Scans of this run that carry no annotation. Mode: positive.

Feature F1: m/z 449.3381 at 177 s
strong (>30%): 59.0619 449.3429
weak (<5%): 88.1141 91.0523 171.1254 184.0716 284.9446 368.3416 414.3354

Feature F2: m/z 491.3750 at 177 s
strong (>30%): 482.8586 491.3743
medium (5-30%): 89.0582 133.0884 321.2136 362.2128 395.2383 455.2677 474.3120 474.3302 474.3597
weak (<5%): 371.2363 431.2366 453.2012

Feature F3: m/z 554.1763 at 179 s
strong (>30%): 355.0704 371.1008 554.1725
medium (5-30%): 207.0327 223.0616 266.9982 281.0500 297.0852 519.1409 537.1404 537.1594 537.4349
weak (<5%): 341.0126 420.1861

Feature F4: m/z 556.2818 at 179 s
strong (>30%): 357.0658 371.1030 373.0985 539.2533
medium (5-30%): 159.0780 223.0621 225.0589 266.9979 268.9925 355.0746 356.0718 371.2288 372.1031 521.1303

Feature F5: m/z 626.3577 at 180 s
strong (>30%): 626.3618
medium (5-30%): 88.1126 184.0700 348.2920 566.3534
weak (<5%): 104.0998 104.1087 370.1189 502.2075 566.2274 573.4578 591.3893 608.5467 609.3460

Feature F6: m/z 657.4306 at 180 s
strong (>30%): 301.1408 640.3115 657.4227
medium (5-30%): 379.2746 583.2264 597.2128
weak (<5%): 127.0875 300.9714 301.1733 584.2767 597.0956 597.1793 640.4736 640.5218

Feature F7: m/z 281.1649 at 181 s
strong (>30%): 149.0231 150.0257 151.0278
medium (5-30%): 205.0922 206.0888 207.0914 281.1642
weak (<5%): 65.0407 121.0302 122.0321 263.2117

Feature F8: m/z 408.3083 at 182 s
strong (>30%): 221.1743 250.1768 408.3056
medium (5-30%): 81.0191 149.0222 164.1036 206.1537 220.1668 266.1731 362.3020 391.2871 406.2933
weak (<5%): 178.1199 222.1810

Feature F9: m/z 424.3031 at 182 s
strong (>30%): 237.1484 266.1491 422.2635
medium (5-30%): 88.1118 239.1501 265.1501 282.1501 323.2216 407.3123
weak (<5%): 96.9896 222.1173 222.1285 378.2676 407.3394

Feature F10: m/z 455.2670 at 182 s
strong (>30%): 321.2094 335.2249 455.2678
medium (5-30%): 69.0473 184.0682 395.2473 414.2663 414.2821
weak (<5%): 59.0594 71.0886 368.2048 373.1469 395.2742

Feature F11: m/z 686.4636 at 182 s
strong (>30%): 408.3097
medium (5-30%): 149.0245 205.0844 206.1578 221.1707 250.1746 266.1743 279.1622 301.1412 362.2995 391.2812 406.2888 669.3190 686.4722

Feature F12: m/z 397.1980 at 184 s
strong (>30%): 397.1982
medium (5-30%): 119.0279 119.0855 256.9675 380.3108
weak (<5%): 59.0622 88.1151 100.1087 133.0644 145.0989

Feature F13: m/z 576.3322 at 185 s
strong (>30%): 531.2689 576.3372
medium (5-30%): 119.0843 133.0640 243.1076 263.1303 279.1575 280.1603 397.1880 397.2133 411.1806
weak (<5%): 88.1102 149.0186 235.1437

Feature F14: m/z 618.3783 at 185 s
strong (>30%): 88.1130 618.3830
medium (5-30%): 573.3328 600.2105
weak (<5%): 88.0795 97.0656 477.3642 560.3953 616.4480

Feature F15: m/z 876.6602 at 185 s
strong (>30%): 876.6610
medium (5-30%): 577.5176 603.5353 859.6446
weak (<5%): 184.0771 313.3075 576.5233 577.4802 579.5340 605.5464 817.4767 858.5773 859.6091 859.7348

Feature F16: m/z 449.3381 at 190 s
strong (>30%): 59.0619 367.2826 449.3368
medium (5-30%): 104.9928 315.2250 389.2623
weak (<5%): 137.0207 243.0199 389.2410

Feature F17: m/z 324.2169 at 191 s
strong (>30%): 149.0222 279.1569 324.2200
medium (5-30%): 205.0833
weak (<5%): 113.0604 123.0797 223.1022 223.1127 279.0881 282.1868 289.1715 289.2100 307.1754 307.2657

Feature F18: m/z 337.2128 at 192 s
strong (>30%): 59.0631 337.2128
weak (<5%): 212.1011 279.0873 279.1008

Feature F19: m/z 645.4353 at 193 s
strong (>30%): 301.1396 645.4360
medium (5-30%): 367.2858
weak (<5%): 585.4017

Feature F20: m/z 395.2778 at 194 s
strong (>30%): 395.2757
weak (<5%): 59.0633 84.0854 117.1013 123.1155 151.0262 217.0525 301.1416 329.2408 377.1177 377.1978 377.3445 378.2100 378.3282

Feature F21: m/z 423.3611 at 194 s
strong (>30%): 323.2225 341.1965 382.2633 423.3611
medium (5-30%): 135.1128 173.1278 177.1626 324.2375 363.2152 382.2284 406.3601
weak (<5%): 201.1563 245.1828 340.2034

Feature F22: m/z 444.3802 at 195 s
strong (>30%): 59.0625 444.3768
medium (5-30%): 310.2121 323.2270 324.2299
weak (<5%): 309.2077 342.2378 384.2455 427.3462

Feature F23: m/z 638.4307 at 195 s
strong (>30%): 638.4279
medium (5-30%): 59.0627 582.2408
weak (<5%): 339.2938 523.4621 526.1983 537.3184 578.3353 581.2184 581.2491 582.2700 603.5027 603.5513 621.3101

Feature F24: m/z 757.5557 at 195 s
strong (>30%): 413.2657 757.5543
medium (5-30%): 367.2781
weak (<5%): 697.4816 697.5215 739.5117

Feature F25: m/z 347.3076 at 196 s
strong (>30%): 329.2944 330.0016
medium (5-30%): 59.0656 69.0470 81.0713 98.9897 123.0818 255.2590 264.0710 287.1694 298.1697 329.2530
weak (<5%): 174.1319 327.2961

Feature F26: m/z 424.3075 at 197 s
strong (>30%): 323.2253
medium (5-30%): 237.1464 383.2485
weak (<5%): 266.1521 341.2338 364.2515

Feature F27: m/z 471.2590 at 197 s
strong (>30%): 413.2651 471.2571
medium (5-30%): 301.1461 329.2426
weak (<5%): 86.0700 113.0634 310.2476 336.1738 367.2697 411.2184 411.2484 427.1968 454.2476 454.3814

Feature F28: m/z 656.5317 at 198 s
strong (>30%): 656.5269
medium (5-30%): 639.2931 639.3309 639.5023
weak (<5%): 89.0584 133.0835 313.3048 354.2032 456.2366 527.1825 583.2494 583.2829 638.2971 645.0920

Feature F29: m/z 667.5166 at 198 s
strong (>30%): 323.2272 607.4910 667.5195
medium (5-30%): 301.1382 309.2104 383.2549 607.3999 607.5270
weak (<5%): 371.3205 372.3193 372.3396 389.3290 563.2277 650.4695

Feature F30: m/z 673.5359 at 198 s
strong (>30%): 329.2393 613.4977
medium (5-30%): 227.1227 367.2841 389.2512 393.3000 394.3008 395.2009 483.3598 560.0701 613.5247 656.4190 656.4670
weak (<5%): 395.3087

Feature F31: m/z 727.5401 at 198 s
strong (>30%): 667.5177
medium (5-30%): 309.2097 323.2273 383.2431 421.2978 443.2606 607.5020 664.4356 710.4379 727.5295
weak (<5%): 301.1530 443.2982 598.3193 689.4991

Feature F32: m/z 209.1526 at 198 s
strong (>30%): 149.0229 167.1238
medium (5-30%): 65.0370 67.0557 81.0699 91.0586 120.0399 121.0281 121.1027 125.0751 146.0569 167.0405 173.1264 191.1404

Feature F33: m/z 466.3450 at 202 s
strong (>30%): 59.0632 408.2903 466.3465
medium (5-30%): 136.0450 324.2296 406.2308
weak (<5%): 149.1290 223.0756 301.9330 364.1919 425.3179

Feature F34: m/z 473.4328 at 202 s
strong (>30%): 59.0618 88.1121 102.1296 338.1786 413.2581 413.2743 414.2633 473.4355
medium (5-30%): 103.1346 301.1389 339.3078 390.1879 413.2134 413.2335

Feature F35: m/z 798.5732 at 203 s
strong (>30%): 391.2850 408.2926
medium (5-30%): 136.0431 149.0232 798.5738
weak (<5%): 167.0324 261.1478 279.1584

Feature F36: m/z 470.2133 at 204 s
strong (>30%): 335.1793 350.2445 470.2108
medium (5-30%): 349.2416 410.2598
weak (<5%): 100.1115 113.0625 180.9380 197.9668 198.0456 199.0522 337.1999 393.2479 409.2699

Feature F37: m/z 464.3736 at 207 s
strong (>30%): 74.0978 423.3212 464.3770
medium (5-30%): 429.0965 446.3663 447.3700
weak (<5%): 102.1266 149.0260 364.2154 377.1867 423.2487 428.3527 447.1282 447.2790

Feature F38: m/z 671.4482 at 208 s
strong (>30%): 393.2968
medium (5-30%): 301.1396
weak (<5%): 611.2853

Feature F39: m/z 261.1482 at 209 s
strong (>30%): 98.9760 99.9781 140.0025
medium (5-30%): 141.0096 141.0441 142.0828 158.9929 159.0305 159.9950 160.0105 160.0346 201.0292 201.0586 244.1542

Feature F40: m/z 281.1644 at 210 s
strong (>30%): 149.0229 150.0256 151.0279
medium (5-30%): 206.0894 207.0902 281.1629
weak (<5%): 121.0282 122.0318 123.0327 205.0855

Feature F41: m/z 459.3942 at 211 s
strong (>30%): 301.1382 399.2578 399.2957
medium (5-30%): 59.0622 69.0462 88.1139 181.0794 400.2680 424.3114 424.3682 424.3885 441.3801 442.3193 442.3724

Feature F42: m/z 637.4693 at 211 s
strong (>30%): 637.4680
medium (5-30%): 581.2472 628.9517
weak (<5%): 89.0614 133.0862 177.1094 221.1375 341.3414 385.3616 525.1762 577.3338 581.2263 581.2733 629.4433

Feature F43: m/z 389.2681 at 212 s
strong (>30%): 149.0220 389.2686
medium (5-30%): 69.0717 111.1176 129.0540 167.0326 372.3184
weak (<5%): 111.0440 130.0576 147.0667 242.1825 260.1967 277.1422 279.1648

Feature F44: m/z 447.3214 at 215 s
strong (>30%): 59.0626 387.2602
medium (5-30%): 149.0204 184.0718 324.9845 325.0405 386.9654 387.0257 387.3449 389.2424 406.3123 412.3121 429.0900 430.3488

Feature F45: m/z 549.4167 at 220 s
strong (>30%): 540.9017 549.4180
medium (5-30%): 133.0846 317.1011 489.2473 532.2822
weak (<5%): 89.0601 177.1099 204.9764 221.1420 265.1690 414.7715 503.2924 547.3384

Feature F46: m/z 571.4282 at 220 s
strong (>30%): 571.4277
medium (5-30%): 133.0862 177.1116 413.2623 413.2851 562.9227
weak (<5%): 71.0869 89.0624 199.1245 301.1314 385.3671 436.7649 540.9111 547.3245

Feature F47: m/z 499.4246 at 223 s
strong (>30%): 499.4250
medium (5-30%): 59.0622
weak (<5%): 338.2125 373.9604 373.9871 381.3013 413.2791 414.2768 441.3319 458.2652 458.2909 463.3004 482.3654 482.4375

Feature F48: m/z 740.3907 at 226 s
strong (>30%): 740.3889
medium (5-30%): 88.1135 522.2740 599.4561
weak (<5%): 350.1917 350.3340 413.2611 414.2641 429.2554 522.2437 599.5092 680.0900 696.1936 723.4568

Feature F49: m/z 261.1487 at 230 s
strong (>30%): 98.9776 159.0025
medium (5-30%): 71.9526 88.1209 99.9760 139.9995 159.0303 160.0012 160.0417 201.0575 220.0614 244.1174
weak (<5%): 99.9845 141.0070

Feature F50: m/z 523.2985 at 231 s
strong (>30%): 117.0686 132.1391 325.1978
medium (5-30%): 115.0526 133.1413 193.0960 195.1199 221.1347 311.2870 312.2910 401.2141 401.2365 505.4076 505.4504

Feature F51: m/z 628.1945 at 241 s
strong (>30%): 355.0688 371.1002 445.1187 628.1983
medium (5-30%): 223.0632 238.1554 266.9966 281.0474 297.0815 341.0121 414.2657 429.0893 593.1478 611.1767

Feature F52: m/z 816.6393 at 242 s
strong (>30%): 816.6375
medium (5-30%): 462.2982 639.5001 657.5095 780.5213 798.5351 799.6185
weak (<5%): 184.0729 339.2869 344.2606 475.3416 631.5496 675.5195 755.5032

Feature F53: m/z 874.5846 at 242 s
strong (>30%): 874.5819
medium (5-30%): 184.0717 575.5022 603.5350 856.5705
weak (<5%): 504.3422 549.4874 577.5134 646.4070 688.4241 714.4211 714.4491 857.7452 871.7524

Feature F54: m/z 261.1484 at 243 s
strong (>30%): 98.9768 159.9993
medium (5-30%): 99.9749 99.9832 141.0059 149.0258 159.0331 201.0555 244.1309
weak (<5%): 139.9966 158.9904 160.0109 201.0665

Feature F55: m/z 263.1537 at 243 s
strong (>30%): 143.0516 179.0532 203.0703
medium (5-30%): 101.0063 104.9917 139.0347 142.0355 221.0982
weak (<5%): 245.2038

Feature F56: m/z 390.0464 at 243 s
strong (>30%): 101.0629 149.0216 167.0339 243.1868 279.1625 355.2562 355.2775
medium (5-30%): 129.0535 130.0570 307.1321 329.9254 372.3211 373.3035 373.3221

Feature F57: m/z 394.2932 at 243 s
strong (>30%): 149.0225 150.0265 151.0278 152.0308 394.2921
medium (5-30%): 167.0335 168.0383 169.0374 170.0395 281.1663 282.1697
weak (<5%): 57.0725 71.0863 113.1311

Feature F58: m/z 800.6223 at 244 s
strong (>30%): 391.2839 392.2881 393.2909
medium (5-30%): 149.0227 150.0262 167.0332 279.1591 280.1620
weak (<5%): 113.1331 168.0367 261.1474 262.1514 281.1641 409.3132

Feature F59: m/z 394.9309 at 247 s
strong (>30%): 149.0224 150.0260 151.0277 152.0301
medium (5-30%): 153.0327 167.0332 168.0349 169.0389 170.0406 282.1666
weak (<5%): 71.0867 72.0914 171.0466 281.1619

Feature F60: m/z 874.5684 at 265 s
strong (>30%): 874.5736
medium (5-30%): 575.5026
weak (<5%): 59.0621 184.0729 483.3790 484.3892 601.5076 603.5310 603.5637 672.4301 787.4587 814.4697 856.5635 856.5924

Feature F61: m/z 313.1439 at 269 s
strong (>30%): 91.0544 149.0227 313.1430
medium (5-30%): 205.0838 212.1308 239.0718
weak (<5%): 57.0699 121.0284 165.1321 170.0802 252.9563 281.2568 295.2284

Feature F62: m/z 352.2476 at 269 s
strong (>30%): 74.0978
medium (5-30%): 59.0633 87.1008 209.1248 270.2835 279.0932 310.1795 335.1664
weak (<5%): 84.0837 86.1000 102.0951 149.0165 251.1961 269.1603

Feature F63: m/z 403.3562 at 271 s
strong (>30%): 367.3328 385.3487 403.3516
medium (5-30%): 145.0972 151.0679 159.1212 175.1566 215.1812 231.1771 280.9221 301.1497 345.3635 386.3150 386.3377

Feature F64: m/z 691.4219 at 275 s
strong (>30%): 301.1392 413.2660 691.4175

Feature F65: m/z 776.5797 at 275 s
strong (>30%): 776.5741
medium (5-30%): 184.0719 758.5615
weak (<5%): 185.0746 386.4004 617.5192 742.5284

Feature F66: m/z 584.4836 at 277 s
strong (>30%): 315.1755 441.3216 567.4559 584.4870
medium (5-30%): 88.1133 165.0853 315.2004 441.3511
weak (<5%): 89.0614 291.2270 311.2528 567.4929

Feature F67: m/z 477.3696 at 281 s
strong (>30%): 279.1137 335.1758 361.0971 417.1590 477.3733
medium (5-30%): 59.0629 215.1444 223.0537 271.2025 305.0302 417.1895
weak (<5%): 205.0417 277.1356 460.2886

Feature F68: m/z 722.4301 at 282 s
strong (>30%): 722.4273
medium (5-30%): 102.1277 621.3090
weak (<5%): 101.1071 184.0742 433.1492 509.1849 565.2480 720.1161

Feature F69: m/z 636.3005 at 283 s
strong (>30%): 621.2796
medium (5-30%): 184.0797 184.0857 495.4315 521.4546 565.2300 619.4568 619.5070 621.3164 621.3456

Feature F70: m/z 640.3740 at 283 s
strong (>30%): 623.3162
medium (5-30%): 510.1886 511.1922 566.2504 567.2540 622.3132
weak (<5%): 223.0518 280.1185 336.1815 337.1832 454.1259 455.1270 509.1832

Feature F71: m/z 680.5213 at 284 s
strong (>30%): 59.0632 621.3115
medium (5-30%): 60.0653 184.0738 509.1833 565.2458 622.3134 678.1988 680.5222
weak (<5%): 60.0835 335.1787 453.1214

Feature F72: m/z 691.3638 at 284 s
strong (>30%): 691.3632
medium (5-30%): 71.0617 301.1404 413.2663
weak (<5%): 69.0480 184.0747 576.5034 689.1369

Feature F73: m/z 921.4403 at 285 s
strong (>30%): 643.2914 921.4412
medium (5-30%): 301.1393

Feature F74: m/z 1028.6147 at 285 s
strong (>30%): 621.3101 638.3362
medium (5-30%): 509.1842 565.2443 1028.6106
weak (<5%): 391.2862

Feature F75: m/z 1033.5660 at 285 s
strong (>30%): 413.2670 643.2921 1033.5704
weak (<5%): 412.4163

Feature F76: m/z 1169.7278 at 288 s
strong (>30%): 536.5016 698.5532 716.5665 860.6133 1151.7050
medium (5-30%): 264.2675 274.0941 292.1030 454.1585 506.4949 518.4943 554.5123 878.6155
weak (<5%): 549.4146

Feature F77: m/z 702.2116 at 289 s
strong (>30%): 184.0720 355.0696 371.1022 445.1182 702.2116
medium (5-30%): 223.0625 266.9983 281.0497 297.0827 341.0179 429.0885 667.1790
weak (<5%): 207.0319 644.2979

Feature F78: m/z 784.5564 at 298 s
strong (>30%): 625.5159 643.5214 766.5347
medium (5-30%): 184.0722 337.2693 599.4931 601.4780 725.4766 726.5070
weak (<5%): 339.2863 394.3136 724.4692 767.4574 782.0197

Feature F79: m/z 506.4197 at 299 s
strong (>30%): 88.1133 506.4207
weak (<5%): 116.1433 121.1047 489.3041

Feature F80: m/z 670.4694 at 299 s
strong (>30%): 670.4741
medium (5-30%): 262.2646 385.2855 519.3394 625.4075 652.5416
weak (<5%): 119.0878 236.2305 453.3554 472.4610 481.3752 611.4004 625.4584 653.5538

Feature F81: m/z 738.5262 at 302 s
strong (>30%): 285.2409 311.2562 313.2726 339.2889 738.5340
medium (5-30%): 184.0747 549.4907 555.4421 597.4821 638.4561 679.4346 685.4767 697.5558 721.4911

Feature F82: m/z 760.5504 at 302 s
strong (>30%): 702.5035 760.5595
medium (5-30%): 184.0725 601.5168 742.5347
weak (<5%): 575.4943 619.5236 697.5245 726.5146 740.1652

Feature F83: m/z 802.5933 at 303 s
strong (>30%): 802.5887
medium (5-30%): 184.0720 784.5756
weak (<5%): 185.0760

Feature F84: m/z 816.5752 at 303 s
strong (>30%): 816.5709
medium (5-30%): 184.0732 782.5655 798.5630
weak (<5%): 219.1776 631.5493 657.5118 687.3844 698.5297 729.5425 757.5012 758.5337 758.5681 799.5441

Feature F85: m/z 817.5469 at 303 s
strong (>30%): 817.5497
medium (5-30%): 219.1735 470.2256 526.2899 632.3315 688.3951 744.4529 799.5659 800.5203
weak (<5%): 163.1109 184.0748 364.1828 505.2292 697.5225

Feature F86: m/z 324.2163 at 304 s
strong (>30%): 149.0228 279.1593 324.2191
medium (5-30%): 205.0832
weak (<5%): 86.0993 88.1109 139.0107 155.1284 223.1069 279.0979 282.1754 282.1894 307.2883

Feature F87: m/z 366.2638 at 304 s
strong (>30%): 88.1130 366.2623
weak (<5%): 279.0925 284.2906

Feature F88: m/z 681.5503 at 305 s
strong (>30%): 681.5482
medium (5-30%): 498.4854 622.4762
weak (<5%): 184.0715 279.1146 468.4769 474.4686 492.4695 492.4891 509.1827 565.2405 621.3038 664.4544

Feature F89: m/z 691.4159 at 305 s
strong (>30%): 184.0732 413.2662 691.4216
medium (5-30%): 185.0740 301.1409
weak (<5%): 552.3818

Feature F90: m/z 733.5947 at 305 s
strong (>30%): 675.5439
medium (5-30%): 184.0728 733.5936

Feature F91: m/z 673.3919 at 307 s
strong (>30%): 184.0688 656.4622 673.4001

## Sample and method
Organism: Homo sapiens
Material: HuH-7_Lok liver cell line cells
Genotype: TM6SF2 knockdown (shRNA)
Medium: delipidated serum DMEM
Dose: 200 µM oleate for 24 h
Strain: HuH-7_Lok
Treatment: BSA-oleate
Title: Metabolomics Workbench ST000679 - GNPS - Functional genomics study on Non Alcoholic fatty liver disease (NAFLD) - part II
